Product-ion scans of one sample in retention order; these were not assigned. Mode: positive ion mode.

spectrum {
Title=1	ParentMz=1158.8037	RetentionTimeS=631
peak, Product m/z, abundance
1, 89.060, 4
2, 133.086, 7
3, 177.113, 5
4, 281.248, 5
5, 283.265, 30
6, 284.269, 7
7, 307.265, 21
8, 308.268, 4
9, 309.280, 100
10, 310.284, 21
11, 1155.754, 3
12, 1156.776, 6
13, 1157.276, 8
14, 1158.792, 9
}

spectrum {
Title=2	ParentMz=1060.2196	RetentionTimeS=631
peak, Product m/z, abundance
1, 89.060, 4
2, 133.087, 10
3, 281.248, 13
4, 283.265, 22
5, 284.268, 5
6, 307.264, 12
7, 309.280, 100
8, 310.283, 24
9, 311.291, 6
10, 1057.233, 6
11, 1057.731, 8
12, 1058.230, 5
13, 1058.719, 4
14, 1060.219, 24
}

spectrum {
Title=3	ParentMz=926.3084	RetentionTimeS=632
peak, Product m/z, abundance
1, 89.060, 4
2, 133.088, 7
3, 177.114, 4
4, 265.255, 5
5, 283.266, 8
6, 307.266, 3
7, 309.281, 100
8, 310.283, 21
9, 311.288, 3
10, 525.290, 2
11, 905.934, 2
12, 922.010, 3
13, 922.626, 2
14, 923.010, 4
}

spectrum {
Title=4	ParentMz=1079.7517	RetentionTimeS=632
peak, Product m/z, abundance
1, 89.059, 5
2, 133.086, 9
3, 177.114, 6
4, 265.255, 5
5, 281.249, 14
6, 282.252, 3
7, 283.264, 36
8, 284.268, 6
9, 307.265, 19
10, 308.265, 3
11, 309.280, 100
12, 310.283, 23
13, 311.291, 6
14, 1079.741, 6
}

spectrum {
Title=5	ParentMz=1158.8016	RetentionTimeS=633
peak, Product m/z, abundance
1, 133.086, 8
2, 177.113, 5
3, 281.248, 5
4, 283.265, 29
5, 284.268, 7
6, 307.265, 19
7, 308.267, 5
8, 309.280, 100
9, 310.283, 21
10, 1155.276, 3
11, 1155.770, 3
12, 1156.781, 6
13, 1157.281, 7
14, 1158.794, 9
}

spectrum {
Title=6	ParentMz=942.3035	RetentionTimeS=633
peak, Product m/z, abundance
1, 89.059, 4
2, 133.087, 7
3, 177.112, 4
4, 265.254, 4
5, 281.248, 2
6, 283.266, 13
7, 307.261, 4
8, 309.279, 100
9, 310.284, 22
10, 311.292, 6
11, 339.331, 4
12, 481.262, 3
13, 877.586, 3
14, 940.646, 2
}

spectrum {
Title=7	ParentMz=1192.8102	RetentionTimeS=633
peak, Product m/z, abundance
1, 89.059, 3
2, 133.086, 8
3, 177.112, 4
4, 281.249, 7
5, 283.264, 41
6, 284.267, 8
7, 307.266, 8
8, 309.280, 100
9, 310.283, 21
10, 311.289, 4
11, 1189.813, 5
12, 1190.321, 7
13, 1190.821, 9
14, 1192.803, 24
}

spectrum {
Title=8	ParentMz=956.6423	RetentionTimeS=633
peak, Product m/z, abundance
1, 89.059, 3
2, 133.086, 8
3, 177.112, 3
4, 265.253, 5
5, 283.264, 10
6, 307.266, 6
7, 309.280, 100
8, 310.284, 23
9, 311.293, 4
10, 339.326, 11
11, 353.306, 3
12, 393.208, 3
13, 569.322, 3
14, 956.633, 15
}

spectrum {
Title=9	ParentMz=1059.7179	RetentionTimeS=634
peak, Product m/z, abundance
1, 89.060, 5
2, 133.087, 10
3, 265.253, 4
4, 281.248, 12
5, 283.265, 27
6, 284.267, 4
7, 307.264, 12
8, 309.280, 100
9, 310.283, 25
10, 311.293, 5
11, 1056.722, 5
12, 1057.234, 7
13, 1057.734, 5
14, 1059.719, 20
}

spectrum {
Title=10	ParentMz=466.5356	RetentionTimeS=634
peak, Product m/z, abundance
1, 465.230, 31
2, 466.241, 9
3, 466.535, 100
}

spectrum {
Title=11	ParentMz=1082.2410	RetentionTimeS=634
peak, Product m/z, abundance
1, 133.086, 9
2, 281.249, 14
3, 283.265, 27
4, 284.268, 5
5, 307.264, 18
6, 308.268, 4
7, 309.280, 100
8, 310.283, 25
9, 311.292, 5
10, 1079.247, 7
11, 1079.748, 7
12, 1080.252, 5
13, 1080.722, 7
14, 1082.233, 29
}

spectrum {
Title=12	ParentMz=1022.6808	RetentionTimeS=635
peak, Product m/z, abundance
1, 89.060, 5
2, 133.086, 8
3, 177.114, 4
4, 265.254, 6
5, 281.249, 10
6, 283.264, 29
7, 284.268, 6
8, 307.264, 13
9, 309.280, 100
10, 310.283, 23
11, 311.292, 7
12, 339.327, 8
13, 569.313, 3
14, 1022.675, 14
}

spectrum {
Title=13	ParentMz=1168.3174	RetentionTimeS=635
peak, Product m/z, abundance
1, 89.060, 6
2, 133.086, 8
3, 177.113, 5
4, 265.255, 3
5, 281.249, 11
6, 283.265, 44
7, 284.268, 10
8, 307.264, 10
9, 308.268, 2
10, 309.280, 100
11, 310.283, 20
12, 311.292, 5
13, 353.305, 4
14, 1168.305, 3
}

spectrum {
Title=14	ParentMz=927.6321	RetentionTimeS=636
peak, Product m/z, abundance
1, 89.060, 4
2, 133.087, 9
3, 177.113, 3
4, 265.255, 5
5, 283.264, 9
6, 307.263, 3
7, 309.280, 100
8, 310.284, 22
9, 311.291, 4
10, 339.329, 5
11, 569.316, 2
12, 833.567, 2
13, 924.634, 2
14, 927.630, 4
}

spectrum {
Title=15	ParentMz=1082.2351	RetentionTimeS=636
peak, Product m/z, abundance
1, 133.086, 9
2, 177.113, 6
3, 281.248, 13
4, 283.264, 28
5, 284.269, 5
6, 307.264, 18
7, 309.280, 100
8, 310.284, 22
9, 311.289, 5
10, 1079.252, 8
11, 1079.747, 8
12, 1080.257, 5
13, 1080.723, 6
14, 1082.234, 31
}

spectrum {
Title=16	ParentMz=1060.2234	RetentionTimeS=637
peak, Product m/z, abundance
1, 133.087, 7
2, 265.253, 5
3, 281.248, 12
4, 283.264, 24
5, 307.265, 13
6, 308.268, 5
7, 309.280, 100
8, 310.283, 23
9, 1056.724, 6
10, 1057.229, 8
11, 1057.729, 8
12, 1058.225, 6
13, 1058.709, 5
14, 1060.220, 32
}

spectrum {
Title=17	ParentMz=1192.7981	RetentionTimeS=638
peak, Product m/z, abundance
1, 133.087, 7
2, 177.113, 3
3, 265.253, 3
4, 281.249, 8
5, 283.265, 43
6, 284.268, 7
7, 307.266, 7
8, 309.280, 100
9, 310.284, 21
10, 311.287, 4
11, 1189.330, 3
12, 1190.323, 5
13, 1190.828, 7
14, 1192.805, 24
}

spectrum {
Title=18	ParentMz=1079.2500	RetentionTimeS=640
peak, Product m/z, abundance
1, 89.060, 5
2, 133.086, 10
3, 177.113, 7
4, 265.253, 5
5, 281.249, 17
6, 283.265, 36
7, 284.269, 6
8, 307.264, 18
9, 308.269, 5
10, 309.280, 100
11, 310.283, 20
12, 311.291, 6
13, 1076.708, 4
14, 1079.240, 6
}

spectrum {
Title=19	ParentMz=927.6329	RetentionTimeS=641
peak, Product m/z, abundance
1, 89.061, 5
2, 133.087, 7
3, 177.114, 4
4, 265.255, 5
5, 283.264, 9
6, 284.270, 4
7, 307.262, 3
8, 309.280, 100
9, 310.284, 24
10, 311.291, 4
11, 339.328, 8
12, 353.308, 3
13, 569.319, 3
14, 927.630, 4
}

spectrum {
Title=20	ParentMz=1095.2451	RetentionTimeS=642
peak, Product m/z, abundance
1, 133.087, 8
2, 281.251, 6
3, 283.264, 18
4, 284.267, 4
5, 307.264, 22
6, 308.268, 6
7, 309.280, 100
8, 310.282, 21
9, 1091.740, 5
10, 1092.255, 8
11, 1092.759, 8
12, 1093.262, 6
13, 1093.734, 5
14, 1095.243, 31
}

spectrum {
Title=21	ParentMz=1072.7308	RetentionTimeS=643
peak, Product m/z, abundance
1, 89.059, 5
2, 133.086, 8
3, 281.248, 8
4, 283.264, 20
5, 307.265, 19
6, 308.269, 5
7, 309.280, 100
8, 310.284, 24
9, 311.289, 5
10, 1069.222, 9
11, 1069.735, 6
12, 1070.241, 8
13, 1070.744, 6
14, 1072.727, 24
}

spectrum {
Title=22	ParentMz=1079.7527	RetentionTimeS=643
peak, Product m/z, abundance
1, 89.060, 5
2, 133.087, 9
3, 177.114, 6
4, 265.254, 5
5, 281.249, 14
6, 283.264, 36
7, 284.266, 5
8, 307.264, 20
9, 308.269, 4
10, 309.280, 100
11, 310.283, 22
12, 311.293, 5
13, 353.311, 4
14, 1079.743, 8
}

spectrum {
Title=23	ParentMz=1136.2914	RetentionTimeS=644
peak, Product m/z, abundance
1, 133.087, 9
2, 177.112, 4
3, 281.250, 5
4, 283.264, 25
5, 284.269, 5
6, 307.265, 22
7, 308.266, 4
8, 309.280, 100
9, 310.284, 20
10, 311.289, 3
11, 353.310, 3
12, 1133.786, 3
13, 1134.756, 6
14, 1136.276, 9
}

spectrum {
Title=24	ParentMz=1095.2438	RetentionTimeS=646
peak, Product m/z, abundance
1, 89.060, 4
2, 133.087, 8
3, 283.265, 17
4, 307.266, 27
5, 308.268, 6
6, 309.280, 100
7, 310.284, 23
8, 311.287, 5
9, 1091.740, 6
10, 1092.258, 8
11, 1092.751, 7
12, 1093.260, 6
13, 1093.743, 5
14, 1095.241, 37
}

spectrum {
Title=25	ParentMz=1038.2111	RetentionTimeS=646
peak, Product m/z, abundance
1, 133.085, 8
2, 281.249, 13
3, 283.265, 31
4, 284.269, 6
5, 307.266, 13
6, 309.280, 100
7, 310.284, 26
8, 311.290, 8
9, 1034.708, 8
10, 1035.216, 8
11, 1035.714, 9
12, 1036.206, 7
13, 1036.698, 10
14, 1038.207, 32
}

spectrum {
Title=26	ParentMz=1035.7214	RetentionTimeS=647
peak, Product m/z, abundance
1, 133.087, 10
2, 177.112, 5
3, 265.254, 4
4, 281.249, 19
5, 283.264, 40
6, 284.268, 7
7, 307.265, 15
8, 309.279, 100
9, 310.284, 25
10, 311.293, 8
11, 1032.200, 3
12, 1032.340, 4
13, 1032.682, 3
14, 1035.713, 9
}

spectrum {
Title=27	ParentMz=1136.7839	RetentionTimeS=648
peak, Product m/z, abundance
1, 89.060, 5
2, 133.086, 8
3, 177.114, 5
4, 281.249, 5
5, 283.265, 26
6, 284.268, 6
7, 307.264, 19
8, 308.269, 7
9, 309.280, 100
10, 310.283, 22
11, 1133.270, 4
12, 1134.763, 8
13, 1135.263, 10
14, 1136.783, 11
}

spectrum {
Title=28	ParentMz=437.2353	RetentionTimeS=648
peak, Product m/z, abundance
1, 421.204, 11
2, 422.207, 5
3, 435.223, 22
4, 437.235, 100
}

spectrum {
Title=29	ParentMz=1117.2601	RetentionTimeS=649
peak, Product m/z, abundance
1, 133.087, 10
2, 265.255, 5
3, 283.264, 20
4, 307.264, 27
5, 308.267, 8
6, 309.280, 100
7, 310.284, 23
8, 311.293, 5
9, 1113.253, 5
10, 1113.754, 9
11, 1114.266, 12
12, 1114.772, 11
13, 1115.271, 7
14, 1117.254, 43
}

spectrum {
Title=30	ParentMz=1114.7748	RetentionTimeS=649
peak, Product m/z, abundance
1, 133.086, 6
2, 177.114, 4
3, 265.253, 5
4, 281.247, 4
5, 283.265, 19
6, 307.265, 25
7, 308.267, 4
8, 309.280, 100
9, 310.283, 21
10, 1111.254, 4
11, 1111.741, 4
12, 1112.751, 6
13, 1113.259, 6
14, 1114.775, 7
}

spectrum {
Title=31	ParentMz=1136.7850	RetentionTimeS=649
peak, Product m/z, abundance
1, 89.060, 4
2, 133.086, 8
3, 177.114, 4
4, 281.250, 4
5, 283.265, 25
6, 284.269, 6
7, 307.265, 23
8, 308.268, 4
9, 309.280, 100
10, 310.283, 23
11, 311.290, 4
12, 1134.766, 9
13, 1135.270, 11
14, 1136.778, 8
}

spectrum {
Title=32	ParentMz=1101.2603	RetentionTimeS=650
peak, Product m/z, abundance
1, 89.059, 5
2, 133.087, 9
3, 177.113, 5
4, 265.254, 5
5, 281.248, 10
6, 283.265, 47
7, 284.269, 10
8, 307.263, 20
9, 308.268, 6
10, 309.280, 100
11, 310.283, 27
12, 311.291, 4
13, 1097.732, 4
14, 1101.259, 7
}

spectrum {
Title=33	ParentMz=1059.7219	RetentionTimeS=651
peak, Product m/z, abundance
1, 133.087, 9
2, 177.114, 5
3, 281.250, 13
4, 283.265, 27
5, 284.268, 7
6, 307.264, 16
7, 308.266, 5
8, 309.280, 100
9, 310.282, 23
10, 311.293, 5
11, 1056.720, 7
12, 1057.232, 11
13, 1057.734, 13
14, 1059.717, 33
}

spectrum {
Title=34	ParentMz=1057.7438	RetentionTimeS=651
peak, Product m/z, abundance
1, 89.060, 3
2, 133.086, 10
3, 177.115, 4
4, 265.254, 4
5, 281.248, 14
6, 282.250, 4
7, 283.265, 37
8, 284.267, 8
9, 307.266, 19
10, 308.266, 4
11, 309.280, 100
12, 310.284, 21
13, 311.293, 6
14, 1056.223, 3
}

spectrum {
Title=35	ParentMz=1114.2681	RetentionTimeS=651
peak, Product m/z, abundance
1, 133.087, 7
2, 177.114, 4
3, 265.255, 4
4, 281.249, 5
5, 283.264, 21
6, 284.269, 5
7, 307.265, 30
8, 308.268, 7
9, 309.280, 100
10, 310.283, 18
11, 311.290, 3
12, 1110.740, 3
13, 1112.743, 8
14, 1114.253, 8
}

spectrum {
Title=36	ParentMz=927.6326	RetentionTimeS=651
peak, Product m/z, abundance
1, 89.059, 4
2, 95.086, 3
3, 133.087, 8
4, 177.113, 4
5, 265.253, 7
6, 283.263, 9
7, 307.262, 4
8, 309.279, 100
9, 310.284, 24
10, 311.288, 3
11, 339.326, 6
12, 657.370, 3
13, 745.502, 3
14, 906.269, 4
}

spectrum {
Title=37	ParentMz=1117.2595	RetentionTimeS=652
peak, Product m/z, abundance
1, 133.087, 7
2, 265.255, 4
3, 283.264, 17
4, 307.265, 24
5, 308.269, 7
6, 309.280, 100
7, 310.283, 23
8, 1113.245, 5
9, 1113.755, 10
10, 1114.261, 11
11, 1114.769, 8
12, 1115.274, 5
13, 1115.759, 6
14, 1117.253, 40
}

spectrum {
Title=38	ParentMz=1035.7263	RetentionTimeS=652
peak, Product m/z, abundance
1, 133.087, 6
2, 177.112, 3
3, 265.256, 4
4, 281.249, 15
5, 283.264, 40
6, 284.266, 8
7, 307.265, 16
8, 308.266, 5
9, 309.281, 100
10, 310.283, 24
11, 311.294, 5
12, 1032.006, 5
13, 1032.338, 4
14, 1032.675, 4
}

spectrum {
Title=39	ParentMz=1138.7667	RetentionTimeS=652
peak, Product m/z, abundance
1, 89.060, 5
2, 133.086, 8
3, 281.248, 5
4, 283.265, 19
5, 284.269, 5
6, 307.264, 21
7, 309.280, 100
8, 310.283, 22
9, 1134.762, 6
10, 1135.269, 10
11, 1135.772, 16
12, 1136.275, 16
13, 1136.781, 12
14, 1138.768, 24
}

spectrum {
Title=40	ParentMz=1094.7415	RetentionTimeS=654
peak, Product m/z, abundance
1, 133.086, 9
2, 177.113, 5
3, 281.250, 5
4, 283.264, 14
5, 307.264, 27
6, 308.269, 7
7, 309.280, 100
8, 310.283, 24
9, 311.288, 5
10, 1091.235, 8
11, 1091.739, 8
12, 1092.254, 8
13, 1092.757, 8
14, 1094.739, 33
}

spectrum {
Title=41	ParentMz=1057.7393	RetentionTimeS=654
peak, Product m/z, abundance
1, 89.060, 4
2, 133.087, 9
3, 177.115, 6
4, 265.255, 4
5, 281.248, 17
6, 283.264, 31
7, 284.268, 6
8, 307.264, 17
9, 308.268, 5
10, 309.280, 100
11, 310.283, 19
12, 311.293, 4
13, 353.309, 3
14, 1057.738, 7
}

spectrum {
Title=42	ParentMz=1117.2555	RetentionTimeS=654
peak, Product m/z, abundance
1, 133.087, 9
2, 281.248, 5
3, 283.265, 19
4, 307.264, 23
5, 308.269, 7
6, 309.280, 100
7, 310.284, 22
8, 1113.249, 5
9, 1113.753, 11
10, 1114.262, 13
11, 1114.768, 11
12, 1115.270, 8
13, 1115.753, 7
14, 1117.251, 42
}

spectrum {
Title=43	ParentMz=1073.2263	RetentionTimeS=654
peak, Product m/z, abundance
1, 133.087, 6
2, 265.252, 4
3, 281.248, 5
4, 283.264, 20
5, 307.265, 24
6, 308.270, 6
7, 309.280, 100
8, 310.283, 22
9, 1069.731, 7
10, 1070.244, 7
11, 1070.737, 7
12, 1071.243, 5
13, 1071.721, 5
14, 1073.228, 33
}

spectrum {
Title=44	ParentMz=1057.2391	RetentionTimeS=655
peak, Product m/z, abundance
1, 89.059, 5
2, 133.087, 9
3, 177.112, 7
4, 265.256, 5
5, 281.248, 16
6, 282.251, 3
7, 283.265, 44
8, 284.269, 8
9, 307.264, 20
10, 308.269, 5
11, 309.279, 100
12, 310.283, 24
13, 311.292, 7
14, 1057.229, 13
}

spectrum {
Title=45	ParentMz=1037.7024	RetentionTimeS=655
peak, Product m/z, abundance
1, 133.087, 9
2, 265.254, 5
3, 281.249, 14
4, 282.253, 4
5, 283.265, 30
6, 284.270, 6
7, 307.264, 17
8, 308.267, 4
9, 309.280, 100
10, 310.284, 22
11, 1034.705, 7
12, 1035.210, 13
13, 1035.714, 10
14, 1037.705, 30
}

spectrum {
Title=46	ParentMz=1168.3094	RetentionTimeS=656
peak, Product m/z, abundance
1, 89.060, 5
2, 133.086, 7
3, 177.113, 4
4, 265.255, 3
5, 281.248, 9
6, 283.265, 43
7, 284.268, 6
8, 307.265, 9
9, 308.265, 3
10, 309.280, 100
11, 310.283, 18
12, 311.292, 2
13, 1165.830, 2
14, 1168.307, 5
}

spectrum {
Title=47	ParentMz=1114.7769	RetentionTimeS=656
peak, Product m/z, abundance
1, 89.060, 4
2, 133.087, 8
3, 177.112, 5
4, 265.254, 4
5, 281.249, 5
6, 283.264, 21
7, 284.268, 5
8, 307.264, 30
9, 308.266, 5
10, 309.280, 100
11, 310.283, 18
12, 1112.743, 9
13, 1113.249, 10
14, 1114.770, 7
}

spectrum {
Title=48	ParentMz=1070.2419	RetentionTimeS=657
peak, Product m/z, abundance
1, 133.086, 7
2, 177.113, 6
3, 265.253, 5
4, 281.249, 7
5, 283.265, 21
6, 307.265, 25
7, 308.266, 5
8, 309.280, 100
9, 310.284, 20
10, 311.291, 5
11, 1067.219, 5
12, 1067.712, 6
13, 1068.719, 10
14, 1070.241, 6
}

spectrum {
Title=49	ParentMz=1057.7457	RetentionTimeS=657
peak, Product m/z, abundance
1, 89.061, 4
2, 133.087, 7
3, 177.113, 4
4, 265.254, 4
5, 281.249, 16
6, 283.265, 33
7, 284.268, 8
8, 307.264, 20
9, 308.268, 5
10, 309.280, 100
11, 310.283, 22
12, 311.294, 3
13, 353.308, 3
14, 1057.732, 7
}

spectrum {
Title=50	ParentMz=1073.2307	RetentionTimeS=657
peak, Product m/z, abundance
1, 133.086, 7
2, 281.249, 6
3, 283.264, 23
4, 307.264, 25
5, 308.268, 6
6, 309.281, 100
7, 310.284, 21
8, 1069.221, 6
9, 1069.736, 7
10, 1070.241, 8
11, 1070.732, 7
12, 1071.245, 7
13, 1071.724, 8
14, 1073.227, 43
}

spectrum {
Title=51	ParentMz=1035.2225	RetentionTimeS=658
peak, Product m/z, abundance
1, 133.086, 10
2, 177.113, 5
3, 265.253, 6
4, 281.249, 19
5, 283.265, 41
6, 284.268, 12
7, 307.264, 17
8, 308.268, 6
9, 309.280, 100
10, 310.283, 24
11, 311.290, 10
12, 1032.007, 5
13, 1032.683, 6
14, 1035.219, 7
}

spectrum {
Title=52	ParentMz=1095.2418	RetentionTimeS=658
peak, Product m/z, abundance
1, 133.087, 9
2, 265.254, 4
3, 281.249, 6
4, 283.265, 19
5, 284.268, 4
6, 307.265, 27
7, 308.270, 7
8, 309.280, 100
9, 310.284, 25
10, 1091.737, 9
11, 1092.254, 10
12, 1092.759, 9
13, 1093.258, 6
14, 1095.242, 53
}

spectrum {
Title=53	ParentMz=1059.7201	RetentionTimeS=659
peak, Product m/z, abundance
1, 133.086, 9
2, 177.115, 3
3, 265.253, 4
4, 281.248, 13
5, 283.264, 29
6, 284.268, 6
7, 307.266, 22
8, 308.267, 5
9, 309.280, 100
10, 310.283, 20
11, 1056.721, 6
12, 1057.232, 11
13, 1057.731, 11
14, 1059.717, 37
}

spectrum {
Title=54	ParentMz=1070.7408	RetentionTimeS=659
peak, Product m/z, abundance
1, 133.086, 7
2, 177.112, 4
3, 265.253, 5
4, 281.249, 6
5, 283.263, 20
6, 307.265, 25
7, 308.266, 7
8, 309.280, 100
9, 310.284, 23
10, 311.290, 4
11, 1067.699, 5
12, 1068.725, 10
13, 1069.226, 11
14, 1070.739, 7
}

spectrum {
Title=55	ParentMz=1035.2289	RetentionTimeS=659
peak, Product m/z, abundance
1, 133.087, 10
2, 177.114, 5
3, 265.252, 6
4, 281.249, 14
5, 282.249, 4
6, 283.265, 45
7, 284.268, 9
8, 307.264, 19
9, 308.267, 4
10, 309.280, 100
11, 310.284, 24
12, 311.292, 9
13, 1031.674, 4
14, 1035.219, 12
}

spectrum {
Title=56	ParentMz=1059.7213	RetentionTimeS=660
peak, Product m/z, abundance
1, 133.087, 8
2, 177.112, 5
3, 265.254, 5
4, 281.250, 12
5, 283.264, 25
6, 284.268, 5
7, 307.265, 19
8, 308.269, 4
9, 309.280, 100
10, 310.283, 23
11, 1056.724, 6
12, 1057.227, 9
13, 1057.731, 9
14, 1059.718, 33
}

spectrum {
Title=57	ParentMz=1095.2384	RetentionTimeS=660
peak, Product m/z, abundance
1, 133.087, 7
2, 265.254, 5
3, 281.249, 6
4, 283.264, 19
5, 307.264, 28
6, 308.266, 5
7, 309.280, 100
8, 310.284, 23
9, 1091.244, 5
10, 1091.733, 7
11, 1092.248, 10
12, 1092.759, 10
13, 1093.269, 7
14, 1095.241, 56
}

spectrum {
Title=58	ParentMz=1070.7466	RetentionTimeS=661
peak, Product m/z, abundance
1, 133.087, 6
2, 265.256, 4
3, 281.251, 6
4, 283.264, 22
5, 284.269, 4
6, 307.265, 23
7, 308.268, 6
8, 309.280, 100
9, 310.283, 17
10, 311.290, 4
11, 1067.710, 5
12, 1068.714, 8
13, 1069.224, 10
14, 1070.742, 8
}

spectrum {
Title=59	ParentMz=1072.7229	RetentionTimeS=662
peak, Product m/z, abundance
1, 133.087, 8
2, 265.254, 6
3, 281.249, 8
4, 283.264, 17
5, 307.265, 28
6, 308.270, 6
7, 309.280, 100
8, 310.283, 23
9, 1068.717, 6
10, 1069.225, 10
11, 1069.732, 7
12, 1070.231, 8
13, 1070.741, 6
14, 1072.725, 34
}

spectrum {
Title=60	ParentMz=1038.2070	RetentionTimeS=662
peak, Product m/z, abundance
1, 133.086, 9
2, 281.249, 20
3, 283.264, 37
4, 284.269, 7
5, 307.266, 20
6, 309.280, 100
7, 310.284, 24
8, 311.289, 7
9, 1034.705, 9
10, 1035.213, 11
11, 1035.725, 11
12, 1036.204, 9
13, 1036.700, 10
14, 1038.207, 49
}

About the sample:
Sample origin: Leptospira
Instrument: maXis
Preparation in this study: Leptospira cultures in EMJH or MM extracted from different culture volumes; C18 reversed-phase UHPLC, Bruker maXis Impact, positive-mode LC-MS/MS.
This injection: method: C18 RP-UHPLC, maXis Impact, positive mode; medium: minimal medium (MM); extract: 80 mL culture volume extracted
Keywords: seed grants, leptospira
